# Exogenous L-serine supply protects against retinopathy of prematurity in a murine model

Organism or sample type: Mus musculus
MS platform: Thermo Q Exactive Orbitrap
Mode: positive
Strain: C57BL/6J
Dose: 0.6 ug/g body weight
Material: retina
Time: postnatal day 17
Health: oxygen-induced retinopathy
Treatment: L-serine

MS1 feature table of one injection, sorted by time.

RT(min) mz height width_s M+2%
6.71 142.0858 8.2e4 19 -
6.71 96.0083 4.4e4 13 -
6.71 387.0815 3.5e4 11 -
6.71 169.0716 2.9e4 57 -
6.71 149.0452 2.9e4 15 -
6.71 291.0479 2.6e4 14 -
6.71 333.1078 2.6e4 8 -
6.73 449.0082 3.8e4 13 -
6.73 192.0858 2.8e4 22 -
6.73 146.1170 2.7e4 24 -
6.73 283.0315 2.7e4 11 -
6.75 103.9553 1.3e5 6 -
6.80 349.0731 6.7e4 40 -
6.82 289.0395 3.9e4 19 -
6.82 164.0369 3.6e4 19 -
6.82 307.0263 3.1e4 23 -
6.82 162.1118 2.3e4 19 -
6.82 148.0421 2.3e4 15 -
6.84 263.0367 4.9e4 20 -
6.86 168.0650 2.2e5 18 -
6.86 298.1133 1.1e5 16 -
6.86 226.0812 7.6e4 14 -
6.86 145.0138 4.1e4 20 -
6.86 146.0265 3.9e4 16 -
6.86 314.9146 3.4e4 23 -
6.86 297.0211 2.4e4 29 -
6.86 331.0623 2.2e4 18 -
6.88 229.0494 2.0e5 18 -
6.88 189.1226 1.9e5 62 -
6.88 223.0443 1.1e5 29 -
6.88 239.0004 8.1e4 51 -
6.88 88.0509 7.4e4 64 -
6.88 190.0500 5.5e4 39 -
6.88 130.9661 5.1e4 73 -
6.88 123.9642 5.0e4 105 -
6.88 235.0597 2.7e4 36 -
6.90 197.9876 1.6e5 52 -
6.90 199.0080 5.1e4 26 -
6.94 139.0174 5.2e4 109 -
6.94 388.9982 2.9e4 14 -
6.94 293.0107 2.2e4 15 -
6.97 145.9850 1.6e5 108 -
6.97 330.0585 1.2e5 18 -
6.97 240.1008 9.7e4 20 -
6.97 237.9101 9.0e4 97 -
6.97 98.9844 6.1e4 26 -
6.97 335.0574 5.9e4 12 -
6.97 374.1043 3.1e4 18 -
6.97 240.0346 3.1e4 19 -
6.97 226.0678 2.2e4 7 -
6.99 413.1225 9.0e4 17 -
6.99 144.0652 8.5e4 17 -
6.99 145.0130 4.4e4 39 -
7.01 186.0754 2.8e4 12 -
7.01 419.3140 2.7e4 34 -
7.01 334.1118 2.4e4 16 -
7.01 115.0498 2.3e4 12 -
7.03 175.0414 1.0e5 19 -
7.03 159.0632 5.3e4 15 -
7.03 310.2575 4.5e4 22 -
7.03 78.3560 3.9e4 18 -
7.03 69.8915 2.8e4 21 -
7.05 232.2186 1.5e5 18 -
7.05 138.0295 5.0e4 15 -
7.05 182.0296 3.0e4 12 -
7.05 170.0640 2.4e4 86 -
7.07 130.1323 1.0e5 14 -
7.07 160.0242 7.9e4 17 -
7.07 147.9831 7.2e4 108 -
7.07 435.1353 7.1e4 20 -
7.07 262.1095 5.0e4 14 -
7.07 352.1224 3.4e4 7 -
7.07 100.0395 3.3e4 18 -
7.07 201.0513 3.2e4 13 -
7.07 194.8853 3.1e4 52 -
7.07 249.0234 3.0e4 28 -
7.10 162.0754 8.7e4 18 -
7.10 144.1016 7.1e4 20 -
7.10 88.4573 5.4e4 9 -
7.10 84.6668 5.1e4 9 -
7.10 311.0389 5.0e4 13 -
7.10 136.6051 4.9e4 16 -
7.10 137.4873 4.6e4 16 -
7.10 100.6448 3.8e4 18 -
7.10 69.8925 3.3e4 24 -
7.10 683.9145 2.9e4 14 -
7.10 162.0212 2.7e4 14 -
7.10 141.1383 2.5e4 7 -
7.10 115.4809 2.3e4 12 -
7.10 629.0309 2.2e4 27 -
7.12 182.1029 2.2e5 16 -
7.12 239.9930 1.8e5 14 -
7.12 173.0802 8.8e4 21 -
7.12 241.9911 7.6e4 17 -
7.12 176.0910 5.3e4 8 -
7.12 78.3568 5.2e4 14 -
7.12 136.0370 5.1e4 13 -
7.12 120.0654 4.7e4 18 -
7.12 329.0039 4.2e4 18 -
7.12 212.1020 3.8e4 25 -
